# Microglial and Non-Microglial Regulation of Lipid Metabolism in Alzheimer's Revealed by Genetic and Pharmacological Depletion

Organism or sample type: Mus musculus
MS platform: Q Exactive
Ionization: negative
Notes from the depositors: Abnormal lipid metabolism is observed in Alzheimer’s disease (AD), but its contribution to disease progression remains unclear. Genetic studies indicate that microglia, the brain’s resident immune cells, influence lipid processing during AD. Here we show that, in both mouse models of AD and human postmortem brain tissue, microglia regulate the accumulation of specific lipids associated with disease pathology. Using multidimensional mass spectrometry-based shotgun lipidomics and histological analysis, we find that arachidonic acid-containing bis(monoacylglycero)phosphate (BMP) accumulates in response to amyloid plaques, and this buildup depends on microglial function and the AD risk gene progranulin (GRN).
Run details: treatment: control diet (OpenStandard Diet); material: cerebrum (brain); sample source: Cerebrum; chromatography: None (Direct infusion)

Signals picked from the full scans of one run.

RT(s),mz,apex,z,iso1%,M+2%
82,730.951,4.7e4,-,-,-
82,720.937,4.7e4,-,-,-
82,944.883,4.6e4,-,-,-
82,961.884,4.4e4,-,-,-
82,701.438,4.4e4,2,99,-
82,994.880,4.3e4,-,-,-
82,784.431,4.3e4,-,-,-
82,556.964,4.3e4,-,-,-
82,754.938,4.2e4,-,-,-
82,834.428,4.0e4,2,90,-
82,901.425,4.0e4,-,-,-
82,651.442,4.0e4,-,-,-
82,706.936,3.9e4,-,-,-
82,962.970,3.9e4,-,-,-
82,745.903,3.8e4,-,-,-
82,844.891,3.7e4,-,-,-
82,951.421,3.7e4,-,-,-
82,904.947,3.7e4,-,-,-
82,890.635,3.4e4,-,-,-
82,642.447,3.4e4,-,-,-
82,928.888,3.3e4,-,-,-
82,770.950,3.2e4,-,-,-
82,912.389,3.2e4,-,-,-
82,742.442,3.2e4,-,-,-
82,620.960,3.2e4,-,-,-
82,768.954,3.1e4,-,-,-
82,978.885,3.1e4,-,-,-
82,868.429,3.1e4,-,-,-
82,795.899,3.1e4,-,-,-
82,661.904,3.1e4,-,-,-
82,735.441,3.0e4,-,-,-
82,794.893,3.0e4,-,-,-
82,830.945,2.9e4,-,-,-
82,562.917,2.9e4,-,-,-
82,795.440,2.7e4,-,-,-
82,802.956,2.7e4,-,-,-
82,552.455,2.5e4,-,-,-
82,766.928,2.5e4,-,-,-
82,602.452,2.5e4,-,-,-
82,792.428,2.5e4,-,-,-
82,704.958,2.4e4,-,-,-
82,568.967,2.4e4,-,-,-
82,918.945,2.3e4,-,-,-
82,822.924,2.3e4,-,-,-
82,618.962,2.3e4,-,-,-
82,570.962,2.3e4,-,-,-
82,920.941,2.2e4,-,-,-
82,654.962,2.0e4,-,-,-
82,556.947,1.9e4,-,-,-
82,962.386,1.9e4,-,-,-
82,553.967,1.8e4,-,-,-
85,986.932,1.8e4,-,-,-
86,741.940,5.6e4,-,-,-
86,734.938,4.6e4,-,-,-
86,957.922,3.6e4,-,-,-
86,674.947,3.4e4,-,-,-
86,571.347,3.3e4,-,-,-
86,601.359,2.7e4,-,-,-
86,588.953,2.5e4,-,-,-
86,853.843,2.4e4,-,-,-
86,615.336,1.9e4,-,-,-
86,836.941,1.9e4,-,-,-
86,574.331,1.8e4,-,-,-
86,778.573,1.7e4,-,-,-
86,802.956,1.6e4,-,-,-
86,606.961,1.5e4,-,-,-
86,794.566,1.4e4,-,-,-
86,552.191,1.4e4,-,-,-
86,558.979,1.4e4,-,-,-
86,850.547,1.3e4,-,-,-
86,702.963,1.2e4,-,-,-
86,638.950,1.2e4,-,-,-
86,814.556,1.1e4,-,-,-
86,810.435,4.7e4,-,-,-
86,719.467,4.1e4,-,-,-
86,635.447,3.1e4,-,-,-
86,711.364,3.1e4,-,-,-
86,769.531,2.6e4,-,-,-
86,805.575,2.4e4,-,-,-
86,837.544,2.0e4,-,-,-
86,808.511,1.7e4,-,-,-
86,905.618,1.6e4,-,-,-
86,995.382,1.4e4,-,-,-
86,977.880,1.4e4,-,-,-
86,805.518,1.3e4,-,-,-
86,716.520,1.2e4,-,-,-
86,749.491,1.2e4,-,-,-
86,657.531,1.2e4,-,-,-
86,734.435,1.1e4,-,-,-
87,890.636,2.7e4,-,-,-
87,642.960,1.4e4,-,-,-
87,862.605,1.4e4,-,-,-
89,753.954,1.1e4,-,-,-
91,942.805,3.5e4,-,-,-
91,726.541,3.4e4,-,-,-
91,763.509,3.3e4,-,-,-
91,588.309,3.1e4,-,-,-
91,796.540,3.0e4,-,-,-
91,772.526,2.6e4,-,-,-
91,748.523,2.6e4,-,-,-
91,890.637,2.4e4,-,-,-
91,878.601,2.4e4,-,-,-
91,865.499,2.4e4,-,-,-
91,679.357,2.3e4,-,-,-
91,778.557,2.2e4,-,-,-
91,744.553,1.8e4,-,-,-
91,645.386,1.7e4,-,-,-
91,735.441,1.6e4,-,-,-
91,697.487,1.5e4,-,-,-
91,832.605,1.5e4,-,-,-
91,720.401,1.4e4,-,-,-
91,749.408,1.4e4,-,-,-
91,627.409,1.4e4,-,-,-
91,653.961,1.3e4,-,-,-
91,620.944,1.3e4,-,-,-
91,643.552,1.3e4,-,-,-
91,821.514,1.2e4,-,-,-
91,630.355,1.2e4,-,-,-
91,943.425,4.0e4,-,-,-
91,822.576,3.3e4,-,-,-
91,617.354,2.8e4,-,-,-
91,573.290,2.7e4,-,-,-
91,591.461,1.8e4,-,-,-
91,887.475,1.7e4,-,-,-
91,960.425,1.6e4,-,-,-
91,858.467,1.6e4,-,-,-
91,842.947,1.3e4,-,-,-
91,892.944,1.1e4,-,-,-
91,820.947,1.0e4,-,-,-
94,818.527,7.3e3,-,-,-
94,791.936,2.7e4,-,-,-
94,725.440,6.5e3,-,-,-
95,959.922,5.6e4,-,-,-
95,868.948,5.3e4,-,-,-
95,557.333,4.6e4,-,-,-
95,683.936,4.2e4,-,-,-
95,784.935,4.2e4,2,52,-
95,629.352,4.1e4,-,-,-
95,874.926,4.0e4,-,-,-
95,597.426,4.0e4,-,-,-
95,917.925,3.7e4,-,-,-
95,674.946,3.5e4,-,-,-
95,966.915,3.4e4,-,-,-
95,619.915,3.3e4,-,-,-
95,811.895,3.0e4,-,-,-
95,910.428,3.0e4,-,-,-
95,859.521,2.9e4,-,-,-
95,951.422,2.9e4,-,-,-
95,664.346,2.9e4,-,-,-
95,884.425,2.8e4,-,-,-
95,600.510,2.7e4,-,-,-
95,768.436,2.6e4,-,-,-
95,954.923,2.6e4,-,-,-
95,776.558,2.3e4,-,-,-
95,920.942,2.3e4,-,-,-
95,742.536,2.2e4,-,-,-
95,862.605,2.2e4,-,-,-
95,581.431,2.2e4,-,-,-
95,737.492,2.0e4,2,121,-
95,834.930,2.0e4,-,-,-
95,765.307,1.9e4,-,-,-
95,809.515,1.9e4,-,-,-
95,918.945,1.7e4,-,-,-
95,807.498,1.7e4,-,-,-
95,606.962,1.7e4,-,-,-
95,834.946,1.7e4,-,-,-
95,934.422,1.7e4,-,-,-
95,902.950,1.6e4,-,-,-
95,805.518,1.6e4,-,-,-
95,741.378,1.6e4,-,-,-
95,797.530,1.6e4,-,-,-
95,886.605,1.6e4,-,-,-
95,817.577,1.5e4,-,-,-
95,786.390,1.5e4,-,-,-
95,761.490,1.4e4,-,-,-
95,572.350,1.4e4,-,-,-
95,617.315,1.4e4,-,-,-
95,944.883,2.8e4,-,-,-
95,633.939,1.7e4,-,-,-
95,774.961,1.5e4,-,-,-
95,884.928,1.3e4,-,-,-
97,890.949,1.3e4,-,-,-
97,633.323,1.1e4,-,-,-
98,978.885,1.2e4,-,-,-
98,604.965,9.4e3,-,-,-
98,641.351,8.9e3,-,-,-
98,702.962,8.2e3,-,-,-
99,627.336,2.6e4,-,-,-
99,749.992,1.2e4,-,-,-
99,642.447,1.1e4,-,-,-
99,722.949,1.1e4,-,-,-
99,888.934,1.1e4,-,-,-
99,614.462,9.6e3,-,-,-
99,706.937,1.0e4,-,-,-
100,840.952,1.1e4,-,-,-
100,736.390,9.3e3,-,-,-
100,650.401,9.2e3,-,-,-
100,918.426,7.8e3,-,-,-
100,723.494,8.2e3,-,-,-
100,586.365,7.9e3,-,-,-
101,748.985,1.0e4,-,-,-
103,598.430,1.0e4,-,-,-
103,820.947,8.7e3,-,-,-
103,615.375,8.0e3,-,-,-
104,699.493,9.7e3,-,-,-
104,960.425,8.3e3,-,-,-
104,673.391,1.2e4,-,-,-
104,599.305,9.3e3,-,-,-
105,827.454,1.1e4,-,-,-
105,836.941,1.9e4,-,-,-
105,559.273,1.9e4,-,-,-
105,575.269,1.4e4,-,-,-
105,812.540,1.3e4,-,-,-
105,659.383,1.2e4,-,-,-
105,749.992,1.2e4,-,-,-
105,771.391,1.1e4,-,-,-
105,834.930,1.1e4,-,-,-
105,944.801,1.1e4,-,-,-
105,574.331,1.0e4,-,-,-
105,790.956,9.8e3,-,-,-
105,681.958,9.7e3,-,-,-
105,746.485,9.6e3,-,-,-
105,624.298,9.5e3,-,-,-
105,638.293,9.2e3,-,-,-
106,749.407,1.3e4,-,-,-
106,559.455,9.0e3,-,-,-
106,630.355,8.3e3,-,-,-
107,594.237,9.0e3,-,-,-
108,673.391,1.5e4,-,-,-
108,670.956,9.6e3,-,-,-
109,613.278,8.4e3,-,-,-
109,723.454,8.3e3,-,-,-
109,728.902,2.0e4,-,-,-
109,792.951,1.1e4,-,-,-
109,601.445,6.8e3,-,-,-
110,726.541,5.6e4,1,34,-
110,673.478,5.5e4,1,49,-
110,750.541,5.4e4,1,56,-
110,739.378,5.2e4,1,39,46
110,943.424,5.1e4,-,-,-
110,909.546,5.1e4,1,58,-
110,878.494,5.1e4,-,-,-
110,832.547,5.0e4,-,-,-
110,992.415,5.0e4,-,-,-
110,878.600,5.0e4,1,38,-
110,701.510,5.0e4,1,43,-
110,820.510,4.9e4,1,38,-
110,881.515,4.8e4,-,-,-
110,934.939,4.7e4,-,-,-
110,904.615,4.7e4,1,51,-
110,711.435,4.7e4,-,-,-
110,772.526,4.6e4,-,-,-
110,658.379,4.6e4,-,-,-
110,822.575,4.5e4,1,36,-
110,710.948,4.5e4,-,-,-
110,857.465,4.5e4,-,-,-
110,734.938,4.4e4,-,-,-
110,720.516,4.4e4,-,-,-
110,585.362,4.3e4,-,-,-
110,865.499,4.3e4,-,-,-
110,791.936,4.3e4,-,-,-
110,759.433,4.2e4,-,-,-
110,816.573,4.1e4,-,-,-
110,806.495,4.0e4,1,53,-
110,804.515,4.0e4,-,-,-
110,600.510,4.0e4,-,-,-
110,883.923,3.8e4,-,-,-
110,906.631,3.7e4,1,71,-
110,816.529,3.7e4,1,57,-
110,728.557,3.6e4,-,-,-
110,764.521,3.5e4,-,-,-
110,988.840,3.5e4,-,-,-
110,904.946,3.5e4,-,-,-
110,600.255,3.4e4,-,-,-
110,679.357,3.4e4,-,-,-
110,742.536,3.4e4,-,-,-
110,670.459,3.3e4,-,-,-
110,810.436,3.3e4,-,-,-
110,863.562,3.3e4,1,32,-
110,711.364,3.2e4,-,-,-
110,749.993,3.2e4,2,65,-
110,805.576,3.2e4,-,-,-
110,776.558,3.2e4,-,-,-
110,840.528,3.1e4,-,-,-
110,844.559,3.1e4,-,-,-
110,962.970,3.0e4,-,-,-
110,681.471,3.0e4,-,-,-
110,794.947,2.9e4,2,95,-
110,722.511,2.9e4,-,-,-
110,643.552,2.7e4,-,-,-
110,552.271,2.7e4,-,-,-
110,886.604,2.7e4,-,-,-
110,808.511,2.6e4,-,-,-
110,844.640,2.6e4,-,-,-
110,874.929,2.6e4,-,-,-
110,936.839,2.6e4,-,-,-
110,761.491,2.6e4,-,-,-
110,806.543,2.5e4,-,-,-
110,748.483,2.5e4,2,76,-
110,736.483,2.5e4,2,94,-
110,986.931,2.4e4,-,-,-
110,924.925,2.4e4,-,-,-
110,607.455,2.4e4,-,-,-
110,628.909,2.4e4,-,-,-
110,784.546,2.4e4,-,-,-
110,586.494,2.4e4,-,-,-
110,770.949,2.3e4,-,-,-
110,632.327,2.3e4,-,-,-
110,830.530,2.3e4,-,-,-
110,691.525,2.3e4,-,-,-
110,809.515,2.2e4,-,-,-
110,716.520,2.2e4,-,-,-
110,814.558,2.2e4,-,-,-
110,862.605,2.2e4,-,-,-
110,738.958,2.2e4,-,-,-
110,668.961,2.2e4,-,-,-
110,880.942,2.2e4,-,-,-
110,613.393,2.2e4,-,-,-
110,887.475,2.2e4,-,-,-
110,860.635,2.2e4,-,-,-
110,802.557,2.1e4,-,-,-
110,940.946,2.1e4,-,-,-
110,569.403,2.1e4,-,-,-
110,902.950,2.1e4,-,-,-
110,575.442,2.1e4,-,-,-
110,751.436,2.0e4,-,-,-
110,974.827,2.0e4,-,-,-
110,683.470,2.0e4,-,-,-
110,832.604,2.0e4,-,-,-
110,700.524,2.0e4,-,-,-
110,649.277,1.9e4,-,-,-
110,918.944,1.9e4,-,-,-
110,896.979,1.9e4,-,-,-
110,797.529,1.9e4,-,-,-
110,723.494,1.9e4,-,-,-
110,609.286,1.9e4,-,-,-
110,697.487,1.8e4,-,-,-
110,630.265,1.8e4,-,-,-
110,581.273,1.8e4,-,-,-
110,994.880,1.8e4,-,-,-
110,568.967,1.8e4,-,-,-
110,730.951,1.8e4,-,-,-
110,581.431,1.8e4,-,-,-
110,585.325,1.8e4,-,-,-
110,760.484,1.8e4,-,-,-
110,591.460,1.7e4,-,-,-
110,927.933,1.7e4,-,-,-
110,934.422,1.7e4,-,-,-
110,730.545,1.7e4,-,-,-
110,773.489,1.6e4,-,-,-
110,765.307,1.6e4,-,-,-
110,761.898,1.6e4,-,-,-
110,724.985,1.6e4,-,-,-
110,728.375,1.6e4,-,-,-
110,603.250,1.6e4,-,-,-
110,588.678,1.6e4,-,-,-
110,852.572,1.6e4,-,-,-
110,892.530,1.6e4,-,-,-
110,747.977,1.6e4,-,-,-
110,583.331,1.5e4,-,-,-
110,742.440,1.5e4,-,-,-
110,689.386,1.5e4,-,-,-
110,892.484,1.5e4,-,-,-
110,593.234,3.5e4,-,-,-
110,938.830,2.9e4,-,-,-
110,723.261,2.8e4,-,-,-
110,655.440,2.6e4,-,-,-
110,641.424,1.6e4,-,-,-
111,808.547,2.9e4,1,50,-
111,627.408,1.3e4,-,-,-
111,860.589,1.2e4,-,-,-
111,736.438,1.1e4,-,-,-
111,625.292,1.1e4,-,-,-
113,984.936,1.1e4,-,-,-
113,971.940,2.4e4,-,-,-
113,599.377,2.0e4,-,-,-
113,818.434,1.9e4,-,-,-
113,754.573,1.8e4,-,-,-
113,765.565,1.8e4,-,-,-
113,916.919,1.5e4,-,-,-
113,826.514,1.5e4,-,-,-
113,824.958,1.3e4,-,-,-
113,920.941,1.2e4,-,-,-
113,659.383,1.2e4,-,-,-
113,608.735,1.2e4,-,-,-
113,743.940,1.1e4,-,-,-
113,581.513,1.1e4,-,-,-
113,801.432,1.1e4,-,-,-
113,614.462,1.1e4,-,-,-
114,623.295,4.0e4,1,28,-
114,695.475,3.4e4,-,-,-
114,603.320,3.3e4,-,-,-
114,710.372,3.3e4,-,-,-
114,574.313,3.2e4,-,-,-
114,888.555,3.1e4,-,-,-
114,773.530,2.7e4,-,-,-
114,744.552,2.2e4,-,-,-
114,840.563,2.2e4,-,-,-
114,984.812,2.1e4,-,-,-
114,561.216,2.0e4,-,-,-
